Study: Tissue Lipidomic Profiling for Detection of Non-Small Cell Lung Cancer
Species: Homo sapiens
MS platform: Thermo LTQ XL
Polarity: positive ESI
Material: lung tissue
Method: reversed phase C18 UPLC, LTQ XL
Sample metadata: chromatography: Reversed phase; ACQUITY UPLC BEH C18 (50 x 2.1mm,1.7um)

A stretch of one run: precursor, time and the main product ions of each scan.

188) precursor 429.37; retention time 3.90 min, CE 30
strong (>30%): 113.0614 121.9277 126.8964 136.0199 197.2132 199.1452 219.2175 283.7390 307.0527 384.8558 418.1158
medium (5-30%): 154.8533 249.7176 351.1242

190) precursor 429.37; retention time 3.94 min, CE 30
strong (>30%): 109.0196 115.9683 117.0127 151.0520 186.1737 197.2097 199.1411 211.9973 260.7136 283.7395 425.9834
medium (5-30%): 106.1425 118.1363 205.0536 301.9356 324.9261 373.6964

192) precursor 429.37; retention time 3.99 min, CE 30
strong (>30%): 151.1163 166.8649 173.0991 188.0799 193.8702 197.2062 199.1410 214.0485 283.7394 346.2253 356.7413
medium (5-30%): 336.7087

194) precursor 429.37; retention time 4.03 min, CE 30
strong (>30%): 111.9162 144.9229 148.0847 152.8954 160.0956 197.2066 199.1409 213.0173 220.8739 274.0938 283.7386 319.9365 373.8203 383.2837
medium (5-30%): 279.9270 343.9951

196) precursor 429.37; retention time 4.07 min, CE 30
strong (>30%): 197.2084 199.1428 283.7399 362.2045
medium (5-30%): 122.0817 175.0547 191.1622 237.8783 263.7422 303.9043 371.1894 420.8742

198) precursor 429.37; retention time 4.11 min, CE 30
strong (>30%): 159.1998 197.2091 199.1415 283.7391
medium (5-30%): 141.9552 161.8941 169.8801 314.9276 373.3600 406.8802

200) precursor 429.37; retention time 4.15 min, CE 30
strong (>30%): 108.9109 148.8932 151.8442 197.2122 199.0975 199.1434 202.0178 202.1868 236.7672 283.7402 317.3277 330.7291 330.7503 367.2334 373.3355 411.8411

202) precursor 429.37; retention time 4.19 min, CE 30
strong (>30%): 128.9746 197.2177 199.1439 227.1290 283.7395 329.3450 350.3188 352.8645 393.2127
medium (5-30%): 122.9661 131.8225 181.9742 196.0620 210.8323 246.3092 247.8398 278.3060 405.8473

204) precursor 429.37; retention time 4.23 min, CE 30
strong (>30%): 108.9416 119.9907 138.8972 175.9148 180.8157 182.2020 191.0147 197.2107 199.1407 234.7953 236.8009 238.1714 258.9685 283.7393 295.8733 330.0701 332.7131
medium (5-30%): 105.9764 120.0327 151.1195

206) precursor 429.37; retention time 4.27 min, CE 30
strong (>30%): 192.9103 197.2093 199.1423 208.2497 280.0863 283.7400 296.8817 315.8750
medium (5-30%): 142.8972 179.7882 407.8219

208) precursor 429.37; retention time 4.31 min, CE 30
strong (>30%): 120.0221 147.1319 150.1067 158.9469 185.0567 197.2079 199.1408 202.0269 204.8944 239.9147 241.7548 268.8094 275.2270 283.7396 419.0534
medium (5-30%): 132.0432 148.9246

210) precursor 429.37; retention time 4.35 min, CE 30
strong (>30%): 130.9929 197.2111 199.1368 253.9525 283.7393 334.9938 348.3783
medium (5-30%): 151.1685 171.9392

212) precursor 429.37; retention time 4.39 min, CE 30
strong (>30%): 175.0245 197.2079 199.1387 283.7398 319.6904
medium (5-30%): 111.8845 121.9307 148.1443 222.1334 274.1106 297.0078 323.0738 355.2071 424.8708

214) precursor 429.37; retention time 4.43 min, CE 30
strong (>30%): 138.9392 173.9055 197.2112 199.1443 283.7387 337.9009 344.9911 354.1476 365.3136
medium (5-30%): 110.1043 119.9988 156.1378 169.1393 177.8675 189.7796 213.9772 216.0939 225.8226 234.7930 240.8746 254.2371 407.7330

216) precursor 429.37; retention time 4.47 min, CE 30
strong (>30%): 108.1112 117.0685 118.9070 195.0526 197.2115 199.1419 215.0651 234.2451 253.2033 283.7396 301.8678 359.0799 387.4070 407.8922

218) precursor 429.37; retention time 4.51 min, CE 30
strong (>30%): 113.9403 131.8421 137.0285 160.8110 163.1157 197.2073 199.1433 249.8384 266.0928 283.7386 298.2115 299.7664 300.8807 324.8879 340.1187 351.1137

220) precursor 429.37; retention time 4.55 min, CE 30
strong (>30%): 197.2068 199.1370
medium (5-30%): 121.0277 122.1265 123.9981 142.9173 148.9557 156.2010 177.8203 180.0797 227.0458 248.8434 273.8911 278.6912 283.7387

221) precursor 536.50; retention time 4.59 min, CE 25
strong (>30%): 197.2049 199.1420 256.2642 283.7387 307.2639
medium (5-30%): 211.0017 268.7799 322.7924 335.2081 384.9665 390.2279 429.7728 508.8116 511.8454

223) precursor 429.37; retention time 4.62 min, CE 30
strong (>30%): 109.1284 110.9994 116.8447 148.9048 158.9031 182.9895 197.2032 199.1417 216.1653 283.7396 296.2727 315.7527 342.3343 359.0295 387.2912

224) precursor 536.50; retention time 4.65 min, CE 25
strong (>30%): 197.2060 199.1446 256.2643 283.7394 307.2637
medium (5-30%): 173.1949 213.1283 226.1758 271.2552 303.7164 312.0780 352.8799 372.0282 429.7720 455.4839 500.3581

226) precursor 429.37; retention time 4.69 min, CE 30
strong (>30%): 125.9770 192.9854 197.2086 199.1434 213.9421 266.2800 283.7384 328.9629 390.8273 409.6951 413.7725 419.1058

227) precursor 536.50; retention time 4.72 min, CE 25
strong (>30%): 197.2117 199.1360 256.2642 283.7388 307.2643
medium (5-30%): 141.9510 196.8347 217.1369 229.9172 369.8318 392.1747 402.0551 433.4836 445.5276 524.9145 532.5530

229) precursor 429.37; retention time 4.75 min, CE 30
strong (>30%): 121.9102 124.1394 180.2121 197.2141 199.1357 211.2593 215.1935 240.8657 276.8766 278.2318 283.7388 317.2718 362.6840 363.4479
medium (5-30%): 171.9866

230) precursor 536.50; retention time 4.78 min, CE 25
strong (>30%): 197.2115 199.1387 256.2634 307.2635
medium (5-30%): 145.9452 152.9657 195.0124 241.7495 246.2831 249.0060 251.7182 283.7390 285.7040 301.9085 341.8288 359.8843 430.6909

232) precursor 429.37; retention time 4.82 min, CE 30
strong (>30%): 124.8749 143.9724 156.8321 169.0264 171.9867 197.2105 198.0265 199.1331 206.8431 215.9555 232.0134 243.9797 252.0846 265.0941 283.7390 293.1087 303.7765 317.1355 347.8748 348.4218 352.1672 355.8194 391.9049 399.3992 422.2896
medium (5-30%): 179.9030

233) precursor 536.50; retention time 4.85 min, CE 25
strong (>30%): 156.9344 197.2098 199.1381 213.9514 234.9827 256.2653 283.7405 307.2676 322.0948 390.8844 429.7678 461.6830 486.7025
medium (5-30%): 162.9772 164.9975 199.1473 219.2750 244.9020 254.9027 261.9003 272.8958 453.7216 453.7407 455.3752 485.7933

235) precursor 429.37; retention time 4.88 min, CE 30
strong (>30%): 189.0376 190.1948 197.2153 199.1421 236.9035 283.7418 317.1376 331.1082 418.0713 420.9378
medium (5-30%): 125.9656 134.1110 150.1904

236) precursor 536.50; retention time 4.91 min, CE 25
strong (>30%): 197.2102 199.1395 283.7389 429.7702
medium (5-30%): 180.0193 215.9450 343.0924 400.0232 417.2491 459.0847 489.1689 494.7171

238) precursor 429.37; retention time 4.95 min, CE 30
strong (>30%): 110.8423 166.0103 196.0962 197.2007 199.1399 234.9549 266.8695 283.7392 311.7251 322.2753 324.1219 388.1259 413.1295
medium (5-30%): 291.2878 336.8991

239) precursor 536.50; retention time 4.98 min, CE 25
strong (>30%): 165.0242 166.1400 197.1265 197.2065 199.1375 206.9492 283.7404 297.6889 307.2639 308.2716 334.2780 407.4356 429.7696 434.0618
medium (5-30%): 147.8690 154.1200 183.0590 252.2284 260.7700 278.0012 318.9669 323.7422 462.0874

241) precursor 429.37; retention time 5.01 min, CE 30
strong (>30%): 138.0041 188.2220 197.2113 199.1421 283.7403 341.1091 341.7801 382.9691
medium (5-30%): 165.0821 274.2722 393.0947

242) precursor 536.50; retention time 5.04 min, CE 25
strong (>30%): 179.0949 184.1334 197.2115 199.1387 213.7607 224.8540 279.9648 282.2834 283.7397 400.6919 436.3582 488.4348
medium (5-30%): 148.0976 168.9406 178.7971 241.8319 288.2243 467.9535

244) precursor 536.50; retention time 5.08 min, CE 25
strong (>30%): 169.0532 182.9339 197.2104 199.1374 221.0084 267.9454 271.1755 283.7377 375.3488 407.9651 429.7461 454.8728 518.6163
medium (5-30%): 177.7981 226.9293 263.8917 277.7240 282.9062 307.3081 348.8708 373.4329

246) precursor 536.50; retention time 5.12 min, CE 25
strong (>30%): 197.2144 199.1355 225.2486 238.0009 248.2198 266.0141 283.7395 304.3338 337.2441 401.9968 429.7444
medium (5-30%): 147.9974 168.0723 190.9130 250.9408 305.9395

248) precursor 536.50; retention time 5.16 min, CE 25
strong (>30%): 139.9877 161.8958 194.0654 197.2139 199.1323 283.7399
medium (5-30%): 164.8852

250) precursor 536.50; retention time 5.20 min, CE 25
strong (>30%): 197.2087 199.1373 239.9093 282.2106 283.7394
medium (5-30%): 171.1813 241.7325 263.2484 299.8064 323.3869 350.0212 385.4715 438.1551 522.9208

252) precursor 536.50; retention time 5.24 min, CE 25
strong (>30%): 145.0750 155.8129 197.2103 199.1364 283.7380 307.7544 317.9308
medium (5-30%): 149.8756 226.9738 235.2774 262.0415 274.3423 278.2147 289.7991 299.7194 328.7137

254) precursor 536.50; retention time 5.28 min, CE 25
strong (>30%): 140.0954 158.9552 165.8695 167.1128 167.9790 167.9862 190.8406 197.2132 199.1367 201.0877 211.0547 228.7538 244.2463 277.0588 283.7393 331.3825 333.2450 384.0520 429.7517 508.6583

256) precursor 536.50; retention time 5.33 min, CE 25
strong (>30%): 144.0161 159.1378 197.2114 199.1352 283.7391 292.6996 330.3626 340.3599 392.7138 417.1837 485.5516 488.0034
medium (5-30%): 137.0876 147.8479 201.9730 422.2158

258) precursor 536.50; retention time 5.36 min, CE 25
strong (>30%): 168.7970 169.1003 185.0252 197.2121 199.1305 199.1416 213.7860 283.7384 321.6793 467.0685 526.4417
medium (5-30%): 160.0059 180.8217 250.0359 368.6619 479.4655

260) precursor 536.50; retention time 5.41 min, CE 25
strong (>30%): 146.1413 150.9719 157.8289 172.1034 178.9199 183.1187 197.2124 199.1360 226.8869 228.7424 241.7865 283.7383 299.0641 332.9461 353.4071 464.2896
medium (5-30%): 463.8148 463.8246

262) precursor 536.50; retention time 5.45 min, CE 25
strong (>30%): 197.2066 199.1386 283.7396 305.7832 340.8941 429.7373
medium (5-30%): 163.9293 202.1897 222.0294 264.8629 346.7729 374.1251 431.9211 491.4229 509.9050

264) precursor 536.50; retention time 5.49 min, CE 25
strong (>30%): 158.9284 177.9646 197.2103 199.1410 216.0291 241.2898 242.0405 267.9765 280.0061 283.7392 387.4413 393.9012 483.0892 531.8364
medium (5-30%): 159.8457 185.0145 288.8022 328.9683 485.5032 513.8383

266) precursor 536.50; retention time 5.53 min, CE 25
strong (>30%): 164.0972 186.8360 197.2119 199.1407 215.7802 231.1956 277.9402 278.1935 283.7392 385.2346 391.4459 401.8547 427.2116 435.2776 486.7734

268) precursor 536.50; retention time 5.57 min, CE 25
strong (>30%): 162.8224 168.1263 185.8211 197.2132 199.1073 199.1368 216.0625 240.7531 247.8776 264.2050 283.7385 298.8596 368.6770 411.9979 429.7291 486.5367

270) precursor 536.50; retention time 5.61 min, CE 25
strong (>30%): 153.8381 197.1308 197.2110 199.1385 206.1027 222.7779 283.7393 302.1035 352.6598 428.0935 429.7224 466.2139
medium (5-30%): 150.1366 188.8307 210.9555 211.8763 264.9773 301.9623 332.8695 420.5031

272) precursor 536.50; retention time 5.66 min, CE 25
strong (>30%): 197.2014 199.1385 220.2341 233.2791 279.8589 283.7391 304.3475 331.2641 337.1038 341.7930 429.7183
medium (5-30%): 143.9323 199.1159 247.2239 252.8906

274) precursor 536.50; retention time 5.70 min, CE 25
strong (>30%): 142.9864 164.0829 190.2009 196.9610 197.2015 199.1398 242.9130 283.7397 308.1153 317.8267 325.2769 371.9256 429.7220 488.4300
medium (5-30%): 172.0945 245.8108 303.9966

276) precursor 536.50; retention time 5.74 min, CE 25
strong (>30%): 197.2070 199.1405 283.7399 307.3187 338.3373
medium (5-30%): 154.0549 160.2036 165.8095 214.0105 214.0907 269.8169 290.3150 298.3226 312.8050 355.3343 393.8120 417.7152 421.8550 485.5785 521.8106

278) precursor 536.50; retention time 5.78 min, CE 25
strong (>30%): 197.2079 199.1424 283.7391 429.7279 498.7724
medium (5-30%): 141.0415 188.1535 222.1145 235.7608 275.0390 356.0985 356.2265 382.0244 411.1584

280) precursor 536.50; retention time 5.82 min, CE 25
strong (>30%): 197.2087 199.1414 227.8671 283.7394 310.2570 343.7217 402.6695 435.8901
medium (5-30%): 162.0178 174.0894 187.1010 289.7356 321.9497 393.7221 404.1844 409.9766
